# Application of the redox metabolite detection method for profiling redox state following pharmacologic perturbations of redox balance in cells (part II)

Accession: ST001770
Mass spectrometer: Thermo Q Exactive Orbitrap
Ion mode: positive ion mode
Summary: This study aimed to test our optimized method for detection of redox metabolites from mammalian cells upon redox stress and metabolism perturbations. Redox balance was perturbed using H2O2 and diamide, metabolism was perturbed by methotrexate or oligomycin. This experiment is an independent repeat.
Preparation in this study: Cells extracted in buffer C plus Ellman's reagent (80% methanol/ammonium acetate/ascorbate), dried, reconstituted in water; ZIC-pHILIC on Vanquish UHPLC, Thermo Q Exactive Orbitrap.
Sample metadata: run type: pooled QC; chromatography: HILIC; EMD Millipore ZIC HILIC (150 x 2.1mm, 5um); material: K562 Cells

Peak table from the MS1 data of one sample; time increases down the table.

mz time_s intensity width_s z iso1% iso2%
113.060 987 3.2e4 59 - - -
277.967 989 4.5e4 197 - - -
252.123 989 4.0e4 42 - - -
256.263 989 3.9e4 22 - - -
223.980 989 3.4e4 66 - - -
180.102 989 3.3e4 11 - - -
123.080 989 3.0e4 9 - - -
158.081 989 2.9e4 11 - - -
183.138 989 2.8e4 20 - - -
233.967 991 7.8e4 247 - - -
144.175 991 4.4e4 92 - - -
100.076 991 3.5e4 70 - - -
431.384 991 3.3e4 33 - - -
195.983 991 3.2e4 9 - - -
351.937 993 4.4e4 127 - - -
207.159 993 3.2e4 125 - - -
139.018 995 7.0e4 7 - - -
215.157 995 3.7e4 24 - - -
357.282 995 3.3e4 59 - - -
141.139 995 3.1e4 13 - - -
226.159 995 3.0e4 18 - - -
213.185 995 2.8e4 28 - - -
416.373 995 2.7e4 9 - - -
759.220 998 4.4e4 96 - - -
154.990 998 2.8e4 28 - - -
193.134 1000 4.2e4 42 - - -
367.295 1000 4.0e4 57 - - -
285.181 1000 3.2e4 9 - - -
123.092 1000 3.2e4 26 - - -
254.994 1000 3.2e4 24 - - -
194.140 1000 3.0e4 9 - - -
223.180 1000 2.9e4 15 - - -
354.910 1000 2.7e4 20 - - -
139.075 1002 3.6e4 33 - - -
238.898 1002 2.9e4 11 - - -
286.212 1002 2.7e4 11 - - -
341.270 1004 3.4e4 26 - - -
376.059 1004 3.1e4 26 - - -
212.084 1006 5.3e4 9 - - -
233.174 1006 4.2e4 260 - - -
191.128 1006 3.3e4 83 - - -
175.990 1006 3.0e4 13 - - -
124.040 1006 2.7e4 37 - - -
198.112 1009 3.5e4 90 - - -
128.071 1009 3.4e4 13 - - -
300.201 1009 3.2e4 28 - - -
324.216 1009 3.0e4 9 - - -
178.131 1009 2.9e4 9 - - -
168.113 1009 2.9e4 20 - - -
532.384 1009 2.8e4 11 - - -
291.640 1011 5.2e4 70 - - -
144.138 1011 5.1e4 291 - - -
157.122 1011 4.6e4 107 - - -
252.123 1011 3.6e4 48 - - -
116.107 1011 3.6e4 35 - - -
106.086 1011 3.3e4 107 - - -
212.164 1011 3.3e4 28 - - -
135.080 1011 3.2e4 42 - - -
154.097 1011 3.2e4 50 - - -
236.113 1011 3.1e4 90 - - -
211.108 1011 3.0e4 13 - - -
183.149 1011 2.9e4 18 - - -
180.003 1013 1.3e5 177 - - -
179.990 1013 9.0e4 293 - - -
257.153 1013 5.6e4 35 - - -
212.106 1013 5.2e4 13 - - -
212.085 1013 5.1e4 44 - - -
181.122 1013 4.8e4 92 - - -
156.138 1013 4.0e4 13 - - -
122.006 1013 4.0e4 39 - - -
256.263 1013 4.0e4 18 - - -
100.039 1013 3.7e4 31 - - -
195.983 1013 3.7e4 24 - - -
112.076 1013 3.3e4 20 - - -
130.933 1013 3.3e4 44 - - -
114.066 1013 3.2e4 28 - - -
175.981 1013 3.1e4 28 - - -
130.086 1013 3.1e4 37 - - -
201.160 1013 3.0e4 11 - - -
227.200 1013 2.8e4 13 - - -
162.076 1013 2.8e4 18 - - -
115.095 1013 2.8e4 15 - - -
142.123 1015 5.2e4 134 - - -
285.182 1015 3.9e4 57 - - -
176.924 1015 3.6e4 46 - - -
261.121 1015 3.6e4 22 - - -
123.092 1015 3.1e4 13 - - -
221.017 1017 7.8e4 342 - - -
280.983 1017 4.6e4 234 - - -
431.384 1017 3.0e4 33 - - -
685.201 1017 3.0e4 70 - - -
215.157 1017 2.9e4 24 - - -
399.250 1017 2.7e4 11 - - -
177.055 1019 4.5e4 260 - - -
259.956 1019 3.3e4 24 - - -
199.996 1022 3.5e4 20 - - -
199.990 1024 7.5e4 197 - - -
139.018 1024 5.1e4 11 - - -
79.021 1024 2.7e4 18 - - -
219.971 1026 7.8e4 197 - - -
224.164 1026 4.0e4 37 - - -
365.206 1026 3.5e4 22 - - -
226.097 1026 3.3e4 72 - - -
297.948 1026 3.2e4 42 - - -
353.926 1026 2.9e4 11 - - -
98.984 1028 8.4e4 116 - - -
280.104 1028 4.1e4 88 - - -
186.149 1028 3.2e4 44 - - -
253.967 1028 3.1e4 22 - - -
100.024 1028 2.9e4 13 - - -
126.055 1028 2.7e4 28 - - -
139.018 1030 5.3e4 9 - - -
170.118 1030 3.9e4 50 - - -
192.138 1030 3.7e4 112 - - -
114.066 1030 3.5e4 46 - - -
212.105 1035 4.1e4 11 - - -
340.915 1035 3.7e4 53 - - -
182.190 1035 2.7e4 11 - - -
274.994 1037 5.2e4 138 - - -
169.086 1037 4.2e4 42 - - -
223.980 1037 3.8e4 37 - - -
185.154 1037 3.3e4 33 - - -
74.060 1037 3.1e4 42 - - -
158.118 1037 3.0e4 35 - - -
278.940 1037 2.9e4 13 - - -
157.086 1037 2.8e4 9 - - -
203.993 1039 6.5e4 201 - - -
113.060 1039 3.6e4 48 - - -
128.071 1039 3.2e4 31 - - -
112.076 1039 2.9e4 11 - - -
275.940 1039 2.8e4 22 - - -
300.201 1041 3.4e4 13 - - -
218.943 1041 3.0e4 31 - - -
312.228 1044 3.4e4 11 - - -
116.107 1044 3.3e4 35 - - -
186.149 1044 3.2e4 39 - - -
144.043 1044 3.2e4 15 - - -
224.909 1044 3.1e4 22 - - -
124.040 1044 3.0e4 31 - - -
215.973 1046 8.3e4 182 - - -
212.105 1046 4.1e4 11 - - -
130.086 1046 2.9e4 15 - - -
212.164 1046 2.8e4 18 - - -
365.207 1046 2.8e4 28 - - -
178.956 1048 5.9e4 206 - - -
181.979 1048 3.6e4 31 - - -
259.956 1048 3.2e4 18 - - -
234.918 1048 2.9e4 15 - - -
171.100 1050 3.8e4 79 - - -
276.933 1050 3.6e4 136 - - -
192.168 1050 3.3e4 18 - - -
227.175 1050 3.2e4 44 - - -
195.138 1050 3.0e4 18 - - -
421.321 1050 2.7e4 22 - - -
155.990 1052 7.3e4 201 - - -
327.078 1052 4.0e4 147 - - -
685.202 1052 3.6e4 13 - - -
180.102 1052 3.5e4 59 - - -
226.159 1052 3.0e4 11 - - -
175.981 1052 3.0e4 39 - - -
286.212 1052 2.7e4 15 - - -
254.994 1055 3.0e4 39 - - -
127.087 1055 2.9e4 22 - - -
198.128 1055 2.8e4 9 - - -
224.164 1057 3.3e4 24 - - -
367.295 1057 3.2e4 26 - - -
98.984 1059 7.5e4 55 - - -
298.914 1059 5.8e4 219 - - -
230.175 1059 3.5e4 15 - - -
252.123 1059 3.4e4 24 - - -
174.947 1061 6.2e4 206 - - -
326.146 1061 3.1e4 18 - - -
256.165 1061 2.8e4 28 - - -
179.064 1061 2.7e4 9 - - -
212.084 1063 4.5e4 11 - - -
131.162 1063 3.5e4 28 - - -
277.179 1063 3.4e4 15 - - -
371.101 1063 3.2e4 31 - - -
274.906 1063 3.1e4 20 - - -
192.168 1063 2.8e4 11 - - -
219.195 1065 3.8e4 142 - - -
144.066 1065 3.0e4 33 - - -
191.128 1065 2.9e4 31 - - -
156.003 1068 7.3e4 158 - - -
360.902 1068 4.6e4 153 - - -
212.105 1068 4.6e4 24 - - -
211.169 1068 3.4e4 64 - - -
351.937 1068 3.2e4 15 - - -
162.099 1068 3.1e4 9 - - -
141.051 1068 3.0e4 11 - - -
139.018 1070 5.2e4 13 - - -
285.182 1070 3.7e4 9 - - -
357.282 1070 3.1e4 57 - - -
194.154 1070 2.9e4 24 - - -
166.144 1070 2.8e4 64 - - -
115.095 1070 2.8e4 11 - - -
383.217 1072 4.3e4 24 - - -
144.043 1072 3.2e4 11 - - -
157.097 1072 3.0e4 39 - - -
251.046 1072 2.8e4 22 - - -
